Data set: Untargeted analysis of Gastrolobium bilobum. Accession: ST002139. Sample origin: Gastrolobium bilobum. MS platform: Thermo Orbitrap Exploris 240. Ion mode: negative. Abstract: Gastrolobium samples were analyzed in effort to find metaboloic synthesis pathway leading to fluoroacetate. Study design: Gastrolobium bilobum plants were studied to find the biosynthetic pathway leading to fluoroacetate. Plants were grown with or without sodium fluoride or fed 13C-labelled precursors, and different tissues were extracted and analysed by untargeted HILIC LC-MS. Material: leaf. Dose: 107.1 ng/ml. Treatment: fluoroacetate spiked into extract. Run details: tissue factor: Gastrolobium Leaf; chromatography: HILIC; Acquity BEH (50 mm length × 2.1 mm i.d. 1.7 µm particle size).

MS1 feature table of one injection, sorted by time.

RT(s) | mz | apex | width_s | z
79 | 242.052 | 5.1e5 | 2 | -
79 | 185.866 | 2.8e5 | 15 | -
79 | 189.077 | 1.7e5 | 2 | -
79 | 215.033 | 1.4e5 | 3 | -
79 | 287.090 | 1.3e5 | 2 | -
79 | 177.063 | 1.2e5 | 2 | -
79 | 116.929 | 1.2e5 | 9 | -
79 | 197.852 | 8.7e4 | 5 | -
79 | 293.013 | 7.2e4 | 3 | -
79 | 149.046 | 6.7e4 | 2 | -
79 | 210.867 | 5.2e4 | 3 | -
79 | 205.994 | 4.9e4 | 2 | -
79 | 146.939 | 5.9e5 | 2 | -
79 | 370.099 | 5.3e5 | 2 | 1
79 | 170.833 | 1.5e5 | 9 | -
79 | 343.080 | 1.0e5 | 2 | -
79 | 227.056 | 9.6e4 | 13 | -
79 | 214.996 | 6.6e4 | 3 | -
79 | 162.893 | 4.9e4 | 10 | -
79 | 289.087 | 4.8e4 | 2 | -
79 | 277.877 | 4.7e4 | 5 | -
80 | 314.109 | 3.8e5 | 2 | 1
80 | 297.119 | 2.6e5 | 2 | -
80 | 475.182 | 1.4e5 | 2 | 1
80 | 143.865 | 1.1e5 | 2 | -
80 | 421.096 | 5.8e4 | 2 | -
80 | 192.929 | 1.4e5 | 19 | -
80 | 68.996 | 9.4e4 | 1 | -
80 | 365.107 | 6.4e4 | 2 | -
80 | 455.177 | 4.4e4 | 1 | -
80 | 492.136 | 8.9e4 | 2 | -
80 | 236.830 | 6.0e4 | 8 | -
80 | 227.053 | 5.1e4 | 1 | -
80 | 161.885 | 5.2e4 | 7 | -
80 | 447.151 | 4.2e5 | 1 | 1
80 | 437.122 | 1.7e5 | 1 | 1
80 | 366.857 | 1.1e5 | 7 | -
80 | 311.135 | 1.0e5 | 2 | -
80 | 68.996 | 9.6e4 | 2 | -
80 | 226.801 | 8.2e4 | 9 | -
80 | 486.766 | 6.1e4 | 4 | -
80 | 404.846 | 4.5e4 | 3 | -
80 | 328.125 | 1.1e5 | 2 | -
80 | 159.887 | 7.5e4 | 11 | -
80 | 470.188 | 4.8e4 | 1 | -
81 | 338.859 | 7.1e4 | 5 | -
81 | 515.138 | 6.5e4 | 1 | -
81 | 453.198 | 5.7e4 | 1 | -
81 | 245.984 | 2.0e5 | 18 | -
81 | 281.950 | 5.9e4 | 7 | -
81 | 188.861 | 1.3e5 | 14 | -
81 | 466.193 | 5.5e4 | 2 | -
81 | 227.060 | 7.6e4 | 4 | -
81 | 265.877 | 6.6e4 | 4 | -
81 | 219.846 | 5.1e4 | 6 | -
81 | 124.984 | 5.0e4 | 7 | -
81 | 186.864 | 4.8e4 | 7 | -
81 | 265.851 | 8.1e4 | 7 | -
81 | 159.879 | 6.6e4 | 7 | -
81 | 229.874 | 4.9e4 | 9 | -
81 | 57.035 | 4.3e4 | 2 | -
82 | 126.881 | 1.1e5 | 2 | -
82 | 334.863 | 5.2e4 | 8 | -
82 | 162.835 | 4.8e4 | 7 | -
82 | 215.869 | 4.4e4 | 5 | -
82 | 191.855 | 4.7e5 | 15 | -
82 | 248.080 | 2.8e5 | 1 | 2
82 | 497.167 | 9.5e4 | 2 | -
82 | 245.895 | 5.3e4 | 4 | -
82 | 85.030 | 5.1e4 | 3 | -
82 | 239.900 | 3.6e5 | 2 | 1
82 | 224.909 | 3.1e5 | 3 | -
82 | 199.887 | 2.2e5 | 4 | -
82 | 271.005 | 1.9e5 | 1 | -
82 | 270.915 | 7.8e4 | 2 | -
82 | 195.895 | 5.8e4 | 3 | -
82 | 183.848 | 5.4e4 | 6 | -
82 | 222.873 | 5.4e4 | 1 | -
82 | 293.940 | 4.8e4 | 1 | -
82 | 212.881 | 2.7e5 | 2 | -
82 | 143.865 | 1.1e5 | 4 | -
82 | 153.900 | 1.1e5 | 5 | -
82 | 128.878 | 9.1e4 | 2 | -
82 | 225.897 | 7.0e4 | 6 | -
82 | 171.986 | 6.4e4 | 2 | -
82 | 321.904 | 6.1e4 | 7 | -
82 | 160.838 | 4.4e4 | 7 | -
82 | 172.868 | 3.1e5 | 7 | -
82 | 232.939 | 2.7e5 | 1 | -
82 | 266.919 | 1.8e5 | 2 | -
82 | 268.920 | 1.7e5 | 2 | -
82 | 210.041 | 1.5e5 | 2 | -
82 | 261.025 | 1.4e5 | 2 | -
82 | 186.934 | 9.2e4 | 1 | -
82 | 274.950 | 8.3e4 | 1 | -
82 | 226.909 | 7.9e4 | 6 | -
82 | 300.926 | 7.4e4 | 2 | -
82 | 428.852 | 6.1e4 | 1 | -
82 | 234.940 | 4.4e4 | 1 | -
82 | 170.871 | 4.9e5 | 6 | -
82 | 222.910 | 1.8e5 | 2 | -
82 | 249.929 | 1.7e5 | 2 | -
82 | 245.053 | 9.5e4 | 1 | -
82 | 213.883 | 7.9e4 | 3 | -
82 | 275.880 | 7.4e4 | 8 | -
82 | 463.088 | 7.1e4 | 4 | -
82 | 225.044 | 7.0e4 | 1 | -
82 | 378.869 | 5.7e4 | 2 | -
82 | 154.996 | 5.5e4 | 2 | -
82 | 475.182 | 2.6e5 | 1 | 1
82 | 492.172 | 1.6e5 | 1 | -
82 | 465.154 | 8.6e4 | 1 | -
82 | 251.930 | 5.8e4 | 2 | -
83 | 241.072 | 7.3e4 | 2 | -
83 | 339.130 | 6.2e4 | 2 | -
83 | 441.198 | 5.3e4 | 1 | -
83 | 161.876 | 4.9e4 | 1 | -
83 | 314.109 | 2.0e5 | 2 | -
83 | 271.030 | 5.5e4 | 2 | -
83 | 174.865 | 5.3e4 | 6 | -
83 | 365.107 | 5.0e4 | 1 | -
83 | 220.032 | 3.6e5 | 2 | -
83 | 126.881 | 1.1e5 | 4 | -
83 | 193.013 | 9.8e4 | 1 | -
83 | 271.921 | 7.5e4 | 7 | -
83 | 238.858 | 6.6e4 | 6 | -
83 | 240.871 | 4.4e4 | 4 | -
83 | 349.867 | 1.4e5 | 8 | -
83 | 285.909 | 1.1e5 | 8 | -
83 | 289.087 | 5.1e4 | 1 | -
83 | 190.888 | 8.3e4 | 4 | -
83 | 176.817 | 5.5e4 | 5 | -
83 | 325.184 | 7.0e4 | 6 | -
83 | 335.862 | 4.6e4 | 8 | -
83 | 195.894 | 4.5e4 | 3 | -
84 | 339.838 | 3.9e5 | 10 | -
84 | 307.856 | 7.0e4 | 5 | -
84 | 212.885 | 7.0e4 | 3 | -
84 | 497.167 | 6.9e4 | 1 | -
84 | 331.932 | 6.4e4 | 7 | -
84 | 248.582 | 6.3e4 | 1 | -
84 | 341.835 | 1.4e5 | 9 | -
84 | 326.830 | 1.0e5 | 7 | -
84 | 227.057 | 8.2e4 | 5 | -
84 | 182.978 | 5.7e4 | 2 | -
84 | 274.890 | 5.2e4 | 4 | -
84 | 385.845 | 4.8e4 | 4 | -
84 | 168.067 | 1.7e5 | 1 | -
84 | 335.891 | 1.2e5 | 8 | -
84 | 178.815 | 9.6e4 | 9 | -
84 | 325.862 | 7.0e4 | 6 | -
84 | 184.993 | 5.0e4 | 11 | -
84 | 336.859 | 2.5e5 | 9 | -
84 | 486.766 | 6.1e4 | 4 | -
84 | 163.929 | 4.8e4 | 9 | -
84 | 138.860 | 1.3e5 | 7 | -
84 | 191.932 | 6.1e4 | 2 | -
84 | 175.981 | 5.7e4 | 3 | -
84 | 223.909 | 4.5e4 | 4 | -
84 | 478.157 | 4.9e5 | 2 | 1
84 | 482.789 | 8.3e4 | 8 | -
84 | 422.131 | 6.3e4 | 3 | -
85 | 201.054 | 2.4e5 | 2 | -
85 | 451.138 | 2.2e5 | 1 | 1
85 | 228.072 | 1.4e5 | 2 | -
85 | 429.177 | 1.1e5 | 2 | -
85 | 203.051 | 8.0e4 | 2 | -
85 | 279.070 | 7.5e4 | 3 | -
85 | 350.073 | 6.2e4 | 2 | -
85 | 337.843 | 6.0e4 | 5 | -
85 | 180.813 | 4.5e4 | 10 | -
85 | 474.129 | 4.3e4 | 1 | -
85 | 155.874 | 2.0e5 | 21 | -
85 | 211.082 | 1.9e5 | 3 | -
85 | 364.872 | 8.5e4 | 4 | -
85 | 387.843 | 5.7e4 | 6 | -
85 | 165.077 | 2.0e5 | 2 | -
85 | 224.803 | 1.3e5 | 7 | -
85 | 378.810 | 6.8e4 | 1 | -
85 | 137.987 | 4.6e4 | 3 | -
85 | 180.900 | 3.3e5 | 8 | -
85 | 370.099 | 6.9e4 | 4 | -
85 | 314.109 | 5.9e5 | 2 | -
85 | 146.966 | 3.5e5 | 4 | -
85 | 63.993 | 5.6e4 | 5 | -
85 | 297.119 | 4.5e5 | 2 | 1
85 | 287.090 | 3.1e5 | 1 | 1
85 | 68.996 | 1.3e5 | 5 | -
85 | 365.107 | 1.1e5 | 2 | -
85 | 166.833 | 9.5e4 | 7 | -
85 | 386.841 | 4.1e5 | 8 | -
85 | 258.916 | 2.2e5 | 5 | -
85 | 408.823 | 8.0e4 | 3 | -
85 | 326.903 | 7.8e4 | 2 | -
85 | 330.807 | 6.1e4 | 2 | -
85 | 384.846 | 6.1e4 | 8 | -
86 | 376.812 | 1.2e5 | 4 | -
86 | 136.910 | 1.1e5 | 5 | -
86 | 248.887 | 7.0e4 | 1 | -
86 | 315.113 | 6.2e4 | 2 | -
86 | 227.053 | 4.8e4 | 2 | -
86 | 132.871 | 4.4e4 | 2 | -
86 | 172.830 | 8.1e4 | 4 | -
86 | 232.764 | 6.4e4 | 8 | -
86 | 191.932 | 5.6e4 | 1 | -
86 | 129.976 | 5.2e4 | 2 | -
86 | 190.923 | 4.8e4 | 9 | -
86 | 240.036 | 4.8e4 | 3 | -
86 | 158.847 | 1.4e5 | 6 | -
86 | 157.872 | 1.2e5 | 21 | -
86 | 168.836 | 9.8e4 | 9 | -
86 | 265.068 | 9.1e4 | 2 | -
86 | 388.842 | 7.9e4 | 4 | -
86 | 177.903 | 4.7e4 | 3 | -
86 | 182.999 | 4.6e4 | 1 | -
86 | 182.897 | 1.1e5 | 7 | -
86 | 404.846 | 6.0e4 | 5 | -
86 | 340.837 | 1.7e5 | 8 | -
86 | 226.012 | 6.5e4 | 5 | -
87 | 309.119 | 1.1e5 | 2 | -
87 | 451.218 | 5.8e4 | 3 | -
87 | 368.083 | 4.7e4 | 1 | -
87 | 468.209 | 1.2e5 | 2 | -
87 | 326.109 | 1.1e5 | 1 | -
87 | 299.090 | 6.0e4 | 2 | -
87 | 88.004 | 5.8e4 | 5 | -
87 | 147.066 | 1.4e5 | 2 | -
87 | 423.112 | 1.4e5 | 2 | 1
87 | 238.049 | 5.2e4 | 1 | -
87 | 69.241 | 1.8e5 | 1 | -
87 | 403.115 | 6.9e4 | 1 | -
87 | 142.897 | 5.3e4 | 4 | -
87 | 345.096 | 4.3e5 | 1 | 1
87 | 171.066 | 1.7e5 | 1 | -
87 | 355.125 | 3.0e5 | 1 | 1
87 | 495.147 | 2.0e5 | 2 | 1
87 | 468.128 | 1.2e5 | 1 | -
87 | 187.098 | 5.9e4 | 8 | -
87 | 69.352 | 5.3e4 | 2 | -
87 | 145.051 | 4.7e4 | 4 | -
87 | 432.151 | 1.0e5 | 1 | -
87 | 662.140 | 6.6e4 | 2 | -
87 | 210.884 | 5.2e4 | 3 | -
88 | 660.142 | 1.8e5 | 2 | -
88 | 125.900 | 4.3e4 | 2 | -
88 | 342.104 | 1.4e5 | 6 | -
88 | 191.020 | 1.9e5 | 3 | -
88 | 325.114 | 8.1e4 | 2 | -
88 | 182.999 | 4.4e4 | 1 | -
88 | 315.085 | 6.7e4 | 4 | -
88 | 85.029 | 5.0e4 | 6 | -
88 | 161.885 | 4.8e4 | 2 | -
88 | 661.136 | 2.3e5 | 3 | -
88 | 93.021 | 1.3e5 | 3 | -
88 | 343.140 | 8.5e4 | 1 | -
88 | 273.025 | 5.9e4 | 2 | -
88 | 691.149 | 5.6e4 | 3 | -
88 | 659.138 | 5.6e5 | 3 | -
88 | 669.167 | 2.8e5 | 2 | 1
88 | 688.163 | 1.2e5 | 2 | -
88 | 175.025 | 6.4e4 | 4 | -
88 | 182.978 | 5.1e4 | 3 | -
89 | 355.104 | 1.3e5 | 1 | -
89 | 175.061 | 1.1e5 | 2 | -
89 | 737.155 | 5.6e4 | 3 | -
89 | 502.214 | 4.8e4 | 2 | -
89 | 98.907 | 1.0e5 | 5 | -
89 | 723.087 | 5.4e4 | 3 | -
89 | 701.173 | 5.3e4 | 1 | -
89 | 388.092 | 2.8e5 | 1 | 1
89 | 371.102 | 1.3e5 | 2 | -
89 | 361.073 | 9.4e4 | 1 | -
89 | 174.903 | 7.7e4 | 2 | -
89 | 100.905 | 4.4e4 | 2 | -
89 | 205.932 | 6.5e4 | 2 | -
89 | 142.999 | 6.2e4 | 3 | -
89 | 269.031 | 2.7e5 | 1 | -
89 | 261.000 | 2.3e5 | 1 | -
89 | 204.088 | 1.2e5 | 2 | -
89 | 267.083 | 6.0e4 | 2 | -
89 | 314.109 | 5.9e4 | 1 | -
89 | 439.089 | 4.9e4 | 1 | -
89 | 176.901 | 4.6e4 | 1 | -
89 | 190.036 | 4.5e4 | 5 | -
89 | 207.919 | 1.1e5 | 7 | -
89 | 215.039 | 9.5e4 | 2 | -
89 | 263.938 | 7.7e4 | 2 | -
89 | 197.029 | 5.5e4 | 2 | -
89 | 91.000 | 4.3e5 | 3 | -
89 | 222.935 | 2.1e5 | 1 | -
89 | 251.021 | 1.3e5 | 3 | -
89 | 144.992 | 9.1e4 | 2 | -
89 | 290.922 | 8.1e4 | 1 | -
89 | 297.119 | 8.0e4 | 1 | -
89 | 168.981 | 6.0e4 | 1 | -
89 | 212.906 | 5.9e4 | 1 | -
89 | 392.120 | 5.5e4 | 1 | -
89 | 234.761 | 4.5e4 | 1 | -
90 | 450.162 | 1.7e5 | 1 | 1
90 | 373.115 | 4.5e4 | 1 | -
90 | 165.023 | 1.6e5 | 4 | -
90 | 370.099 | 8.4e4 | 3 | -
90 | 79.018 | 4.7e4 | 7 | -
90 | 390.108 | 4.4e4 | 1 | -
90 | 146.035 | 6.4e4 | 3 | -
90 | 182.999 | 5.1e4 | 2 | -
90 | 235.082 | 1.3e5 | 2 | -
90 | 227.060 | 7.5e4 | 3 | -
90 | 182.978 | 6.5e4 | 4 | -
90 | 316.739 | 5.8e4 | 2 | -
91 | 94.981 | 2.1e5 | 2 | -
91 | 376.088 | 8.8e4 | 1 | -
91 | 364.872 | 5.5e4 | 5 | -
91 | 122.061 | 5.3e4 | 1 | -
91 | 166.994 | 5.0e4 | 4 | -
91 | 166.051 | 4.2e5 | 1 | -
91 | 656.147 | 1.9e5 | 2 | 1
91 | 629.128 | 1.7e5 | 2 | 1
91 | 262.976 | 5.4e4 | 5 | -
91 | 309.934 | 6.6e4 | 1 | -
91 | 68.996 | 1.5e5 | 7 | -
91 | 188.035 | 4.2e5 | 1 | 1
91 | 208.986 | 8.3e4 | 7 | -
91 | 307.856 | 5.4e4 | 6 | -
91 | 144.046 | 5.3e4 | 1 | -
91 | 132.992 | 2.7e5 | 31 | -
91 | 202.084 | 6.2e4 | 2 | -
91 | 531.172 | 5.8e4 | 1 | -
91 | 190.934 | 4.7e4 | 7 | -
91 | 287.002 | 4.5e4 | 3 | -
91 | 181.018 | 3.0e5 | 3 | -
91 | 145.014 | 9.5e4 | 1 | -
91 | 342.877 | 6.5e4 | 4 | -
91 | 384.846 | 5.4e4 | 4 | -
92 | 146.966 | 2.9e5 | 7 | -
92 | 199.038 | 1.1e5 | 1 | -
92 | 326.830 | 7.3e4 | 3 | -
92 | 184.984 | 4.6e4 | 11 | -
92 | 336.859 | 1.6e5 | 6 | -
92 | 408.823 | 8.6e4 | 7 | -
92 | 173.004 | 7.0e4 | 7 | -
92 | 407.110 | 6.7e4 | 1 | -
92 | 335.059 | 4.4e4 | 1 | -
92 | 93.008 | 5.2e5 | 6 | -
92 | 197.890 | 1.7e5 | 7 | -
92 | 257.043 | 1.5e5 | 2 | -
92 | 196.894 | 5.7e4 | 2 | -
92 | 209.067 | 5.4e4 | 3 | -
92 | 284.062 | 1.6e5 | 1 | -
92 | 401.109 | 7.0e4 | 1 | -
92 | 391.080 | 6.7e4 | 1 | -
92 | 259.040 | 6.6e4 | 1 | -
92 | 486.765 | 5.5e4 | 2 | -
92 | 175.981 | 4.7e4 | 4 | -
92 | 386.841 | 2.8e5 | 9 | -
92 | 418.099 | 7.7e4 | 1 | -
92 | 221.067 | 7.7e4 | 2 | -
92 | 199.887 | 7.0e4 | 6 | -
92 | 351.120 | 6.6e4 | 2 | -
92 | 214.880 | 4.1e5 | 6 | -
92 | 247.072 | 7.4e4 | 3 | -
92 | 189.034 | 6.5e4 | 1 | -
92 | 330.807 | 5.7e4 | 5 | -
92 | 372.808 | 5.0e4 | 2 | -
93 | 361.069 | 6.6e4 | 1 | -
93 | 371.098 | 5.9e4 | 1 | -
93 | 388.089 | 6.8e4 | 1 | -
93 | 260.916 | 5.3e4 | 1 | -
93 | 243.171 | 4.7e4 | 1 | -
93 | 144.943 | 4.6e4 | 5 | -
93 | 326.903 | 1.6e5 | 6 | -
93 | 197.963 | 5.1e4 | 2 | -
93 | 388.842 | 6.6e4 | 2 | -
93 | 387.842 | 4.8e4 | 6 | -
93 | 224.803 | 1.5e5 | 7 | -
93 | 216.877 | 1.5e5 | 6 | -
93 | 337.843 | 8.3e4 | 8 | -
93 | 163.986 | 5.9e4 | 4 | -
93 | 133.051 | 3.0e5 | 6 | -
93 | 231.947 | 7.0e4 | 3 | -
93 | 240.855 | 5.4e4 | 3 | -
94 | 68.996 | 1.4e5 | 1 | -
94 | 376.812 | 1.3e5 | 9 | -
94 | 168.989 | 8.6e4 | 7 | -
94 | 155.874 | 2.5e5 | 8 | -
94 | 341.835 | 2.1e5 | 8 | -
94 | 126.905 | 8.0e4 | 6 | -
94 | 406.099 | 5.4e4 | 1 | -
94 | 340.837 | 1.7e5 | 6 | -
94 | 226.801 | 1.2e5 | 7 | -
94 | 267.073 | 9.2e4 | 1 | -
94 | 146.035 | 5.1e4 | 2 | -
94 | 159.879 | 5.1e4 | 6 | -
94 | 159.869 | 4.3e4 | 5 | -
94 | 496.131 | 1.1e5 | 1 | -
94 | 479.141 | 1.1e5 | 1 | -
94 | 136.910 | 1.0e5 | 10 | -
94 | 469.112 | 1.0e5 | 1 | -
94 | 325.184 | 6.1e4 | 5 | -
94 | 338.859 | 5.9e4 | 7 | -
